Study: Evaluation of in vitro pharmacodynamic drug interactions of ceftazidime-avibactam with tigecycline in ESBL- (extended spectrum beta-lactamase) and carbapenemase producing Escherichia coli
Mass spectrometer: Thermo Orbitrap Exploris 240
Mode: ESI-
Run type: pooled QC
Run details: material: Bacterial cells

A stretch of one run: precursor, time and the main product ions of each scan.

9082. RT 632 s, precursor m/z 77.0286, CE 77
50-100%: [77.0285]
10-50%: [70.1218]

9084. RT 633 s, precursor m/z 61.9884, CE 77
50-100%: [61.9885]
0-10%: [45.9935]

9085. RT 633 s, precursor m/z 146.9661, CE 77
50-100%: [61.9885]
0-10%: [45.9935]

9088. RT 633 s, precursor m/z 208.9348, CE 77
50-100%: [55.1494, 59.4086, 65.1232, 116.5083, 120.8708]

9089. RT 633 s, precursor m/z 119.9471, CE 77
50-100%: [61.9885]
0-10%: [64.7742, 65.1771, 113.1750, 115.3477]

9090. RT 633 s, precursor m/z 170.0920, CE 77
50-100%: [41.2278, 62.3283, 79.8014, 121.3908, 137.4976, 153.0659, 165.5378]

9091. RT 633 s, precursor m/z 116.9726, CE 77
50-100%: [99.9259]
10-50%: [73.0297, 99.9181]
0-10%: [59.0143]

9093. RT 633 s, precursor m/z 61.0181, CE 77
50-100%: [61.0182]

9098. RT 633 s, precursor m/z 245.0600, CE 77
50-100%: [160.0824]
10-50%: [61.9886, 98.9385, 99.9060, 129.1031]

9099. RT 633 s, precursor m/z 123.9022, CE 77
50-100%: [123.9024]
0-10%: [40.6282, 56.2607, 57.4376, 57.7010, 75.3771, 80.2888]

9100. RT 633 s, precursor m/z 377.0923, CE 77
50-100%: [172.0278, 176.0685, 184.8086, 292.7383]

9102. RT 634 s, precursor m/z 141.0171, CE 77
50-100%: [59.0139]

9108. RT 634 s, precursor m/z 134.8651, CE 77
50-100%: [134.8656]
10-50%: [99.9259]
0-10%: [78.9459]

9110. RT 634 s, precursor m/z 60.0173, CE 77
50-100%: [60.0173]
0-10%: [59.0139]

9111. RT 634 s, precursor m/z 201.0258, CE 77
50-100%: [59.0139]
0-10%: [104.1092, 157.0365, 171.0370, 201.0265]

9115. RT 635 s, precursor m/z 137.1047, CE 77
50-100%: [137.1048]
10-50%: [94.9807, 99.9261]
0-10%: [76.9707]

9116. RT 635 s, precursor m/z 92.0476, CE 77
50-100%: [92.0476]
10-50%: [45.7764, 58.7496, 65.0146, 83.2115]

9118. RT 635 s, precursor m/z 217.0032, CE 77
50-100%: [59.0139]
10-50%: [174.9928, 217.0033]
0-10%: [84.8778]

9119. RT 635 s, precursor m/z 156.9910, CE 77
50-100%: [59.0139]
0-10%: [70.6134, 114.9349]

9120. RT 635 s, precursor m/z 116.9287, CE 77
50-100%: [116.9287]
10-50%: [99.9260]
0-10%: [59.0137, 73.0295, 103.0631]

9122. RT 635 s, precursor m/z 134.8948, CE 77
50-100%: [134.8949]
10-50%: [99.9261]
0-10%: [72.0798, 81.9242]

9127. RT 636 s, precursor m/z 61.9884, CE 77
50-100%: [61.9884]
0-10%: [45.9935]

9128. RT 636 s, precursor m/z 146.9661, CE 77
50-100%: [61.9885]
0-10%: [45.9935]

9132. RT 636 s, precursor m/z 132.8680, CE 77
50-100%: [132.8680]
0-10%: [54.9099, 113.0974, 120.1255]

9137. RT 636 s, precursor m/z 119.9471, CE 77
50-100%: [61.9884]
0-10%: [47.0754, 77.9700]

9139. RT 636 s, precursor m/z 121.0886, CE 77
50-100%: [121.0889]
10-50%: [93.9606, 107.0270]

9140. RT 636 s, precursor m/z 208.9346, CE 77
50-100%: [60.7574, 74.4420, 126.4647]

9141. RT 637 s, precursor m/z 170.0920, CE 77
50-100%: [153.0653]
10-50%: [72.0092, 144.8937, 160.1437]

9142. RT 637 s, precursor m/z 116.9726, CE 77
50-100%: [99.9260]
10-50%: [73.0299]
0-10%: [73.2038, 101.1432]

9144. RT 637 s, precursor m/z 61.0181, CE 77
50-100%: [61.0182]
0-10%: [45.9936]

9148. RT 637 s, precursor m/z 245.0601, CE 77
50-100%: [61.9886, 160.0825]
10-50%: [51.9791, 129.1040]

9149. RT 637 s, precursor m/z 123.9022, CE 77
50-100%: [123.9023]
10-50%: [47.7770, 94.0303]
0-10%: [41.5507, 42.5530, 111.4027, 112.2284]

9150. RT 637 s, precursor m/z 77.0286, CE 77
50-100%: [77.0287]
10-50%: [49.2732, 58.2557]

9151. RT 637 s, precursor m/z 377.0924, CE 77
50-100%: [67.7471, 82.8937, 97.2713, 104.6534, 106.1748, 167.3256, 168.9929]

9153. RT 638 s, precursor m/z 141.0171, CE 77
50-100%: [59.0139]
0-10%: [141.0172]

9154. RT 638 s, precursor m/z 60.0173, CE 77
50-100%: [60.0173]

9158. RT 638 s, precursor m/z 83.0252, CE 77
50-100%: [83.0253]
10-50%: [41.0146]

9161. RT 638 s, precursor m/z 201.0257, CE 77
50-100%: [59.0139]
0-10%: [46.6653, 75.6914, 77.3756, 107.2359, 157.0363, 201.0264]

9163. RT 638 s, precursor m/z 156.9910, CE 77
50-100%: [59.0139]
0-10%: [45.4927, 55.4924, 58.3342]

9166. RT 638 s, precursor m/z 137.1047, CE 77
50-100%: [137.1048]
10-50%: [94.9810]
0-10%: [99.9257]

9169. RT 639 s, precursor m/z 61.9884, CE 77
50-100%: [61.9884]
0-10%: [45.9935]

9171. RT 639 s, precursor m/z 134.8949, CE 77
50-100%: [134.8949]
10-50%: [99.9262]
0-10%: [58.9015, 118.0574]

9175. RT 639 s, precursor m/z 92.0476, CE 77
50-100%: [92.0477]
10-50%: [48.7932, 65.0147]

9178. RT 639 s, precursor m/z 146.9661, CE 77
50-100%: [61.9885]
0-10%: [45.9935]

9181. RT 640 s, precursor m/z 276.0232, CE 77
50-100%: [168.9934, 171.0093]
10-50%: [77.0070, 167.1729, 169.9336, 185.0259, 187.0041, 196.9997, 229.0147, 231.0309]

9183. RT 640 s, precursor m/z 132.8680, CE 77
50-100%: [132.8680]
0-10%: [43.9175, 44.2671, 45.3286, 55.4730, 81.3132]

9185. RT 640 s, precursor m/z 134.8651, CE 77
50-100%: [134.8657]
10-50%: [99.9260]
0-10%: [42.9711, 95.0671]

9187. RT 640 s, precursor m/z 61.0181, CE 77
50-100%: [61.0182]

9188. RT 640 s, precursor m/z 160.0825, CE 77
50-100%: [98.0628, 160.0825]
10-50%: [70.0403, 74.0159, 85.0595, 115.0895, 117.9295, 143.0558]
0-10%: [55.8906, 84.0516, 113.0738, 141.9516]

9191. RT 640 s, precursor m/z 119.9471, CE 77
50-100%: [61.9885]
0-10%: [62.3505]

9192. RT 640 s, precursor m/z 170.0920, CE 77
50-100%: [45.2191, 47.2198, 48.3670, 55.7454, 96.5440, 114.5556, 115.5582, 153.0652, 163.6856]

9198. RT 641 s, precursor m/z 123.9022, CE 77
50-100%: [123.9022]
10-50%: [40.4098, 81.6987, 91.1200, 101.9707]
0-10%: [44.0750, 52.4112, 78.3931, 80.2591, 120.5600]

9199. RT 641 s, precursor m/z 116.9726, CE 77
50-100%: [99.9259]
10-50%: [59.0141, 73.0297]
0-10%: [74.1044]

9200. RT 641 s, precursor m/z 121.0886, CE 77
50-100%: [121.0883]
10-50%: [47.0413, 70.6170, 75.1850, 112.4386]

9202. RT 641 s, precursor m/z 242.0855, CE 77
50-100%: [160.0827]
10-50%: [52.3226, 76.9919, 98.2222, 103.7310, 120.8928]

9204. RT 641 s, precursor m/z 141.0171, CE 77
50-100%: [59.0139]

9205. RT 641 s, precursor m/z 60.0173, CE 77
50-100%: [60.0173]

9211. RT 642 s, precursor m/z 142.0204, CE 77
50-100%: [59.0139, 60.0172]
0-10%: [95.0725, 128.9920]

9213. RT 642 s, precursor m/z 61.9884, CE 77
50-100%: [61.9885]
0-10%: [45.9935]

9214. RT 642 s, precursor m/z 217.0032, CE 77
50-100%: [59.0139]
10-50%: [174.9924]
0-10%: [52.0461, 67.9553, 217.0049]

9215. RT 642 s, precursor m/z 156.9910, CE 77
50-100%: [59.0140]
0-10%: [54.4953, 66.2903, 86.2851, 92.6195, 136.4091]

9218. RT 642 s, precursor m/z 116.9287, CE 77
50-100%: [116.9287]
10-50%: [99.9259]
0-10%: [56.0418, 73.0296, 106.1073]

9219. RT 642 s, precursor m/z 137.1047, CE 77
50-100%: [137.1046]
0-10%: [53.9068, 76.9705, 79.9092, 88.0444]

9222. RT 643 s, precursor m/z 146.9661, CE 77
50-100%: [61.9885]
0-10%: [45.9936, 146.9661]

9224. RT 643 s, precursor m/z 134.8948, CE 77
50-100%: [134.8948]
10-50%: [99.9260]
0-10%: [75.0093]

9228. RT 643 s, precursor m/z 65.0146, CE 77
50-100%: [65.0147]

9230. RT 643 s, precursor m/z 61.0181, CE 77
50-100%: [61.0181]

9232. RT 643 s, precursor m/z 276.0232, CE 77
50-100%: [168.9935, 171.0085, 229.0144]
10-50%: [98.0627, 164.1146, 172.1460, 185.0247, 187.0042, 196.9985, 225.9730, 231.0310, 273.1739]

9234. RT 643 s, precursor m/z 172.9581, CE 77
50-100%: [154.9475]
10-50%: [76.9701]
0-10%: [41.2628, 53.9278, 66.7989, 158.4833]

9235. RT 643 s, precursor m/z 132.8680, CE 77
50-100%: [132.8681]
0-10%: [52.9967, 63.3487, 75.2100, 102.7533]

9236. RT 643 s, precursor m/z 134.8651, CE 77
50-100%: [134.8658]
10-50%: [99.9262]
0-10%: [59.0891, 106.0700, 107.8556]

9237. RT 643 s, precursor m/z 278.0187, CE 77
50-100%: [170.9893, 173.0043]
10-50%: [110.2311, 129.7017, 140.7208, 158.5929]

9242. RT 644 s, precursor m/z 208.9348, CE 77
50-100%: [94.1840, 172.4477, 186.7283]

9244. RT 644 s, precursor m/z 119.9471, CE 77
50-100%: [61.9885]
10-50%: [119.9476]
0-10%: [45.6787, 48.6413, 49.2567, 61.1414]

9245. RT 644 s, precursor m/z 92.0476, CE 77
50-100%: [92.0477]
10-50%: [65.0148]

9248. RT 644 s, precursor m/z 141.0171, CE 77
50-100%: [59.0139]

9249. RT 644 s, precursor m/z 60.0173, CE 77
50-100%: [60.0173]
0-10%: [59.0141]

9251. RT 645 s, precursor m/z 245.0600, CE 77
50-100%: [61.9886, 160.0824]
10-50%: [121.9089, 150.9399]

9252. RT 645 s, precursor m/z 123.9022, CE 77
50-100%: [123.9025]
0-10%: [58.3640, 106.4537, 109.2069]

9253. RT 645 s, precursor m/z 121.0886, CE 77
50-100%: [121.0887]
10-50%: [43.8912, 50.4406, 54.7347, 91.0254, 113.7291]

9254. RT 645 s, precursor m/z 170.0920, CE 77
50-100%: [43.8660, 62.4088, 63.4701, 65.6699, 87.5995, 135.8483, 153.0665]
10-50%: [43.1588, 45.7669, 56.8950]

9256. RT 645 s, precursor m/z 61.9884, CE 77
50-100%: [61.9885]
0-10%: [45.9935]

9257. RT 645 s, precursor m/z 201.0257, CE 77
50-100%: [59.0139]
0-10%: [109.1308, 157.0352, 201.0256]

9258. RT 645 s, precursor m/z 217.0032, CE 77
50-100%: [59.0139]
10-50%: [174.9928, 217.0036]
0-10%: [54.3686, 59.7316, 80.4002, 163.4862]

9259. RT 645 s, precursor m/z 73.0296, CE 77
50-100%: [73.0296]
0-10%: [51.9817]

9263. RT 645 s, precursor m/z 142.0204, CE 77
50-100%: [59.0139, 60.0171]
10-50%: [140.0382]
0-10%: [109.0155]

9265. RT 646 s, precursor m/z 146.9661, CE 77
50-100%: [61.9885]
0-10%: [45.9936, 146.9664]

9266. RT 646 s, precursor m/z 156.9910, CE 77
50-100%: [59.0139]
0-10%: [142.1671]

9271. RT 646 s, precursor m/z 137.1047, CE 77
50-100%: [137.1048]
10-50%: [99.9260]

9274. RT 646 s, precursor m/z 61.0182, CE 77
50-100%: [61.0182]

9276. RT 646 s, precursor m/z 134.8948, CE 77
50-100%: [134.8949]
10-50%: [99.9260]
0-10%: [40.3323, 67.2667, 73.4921]
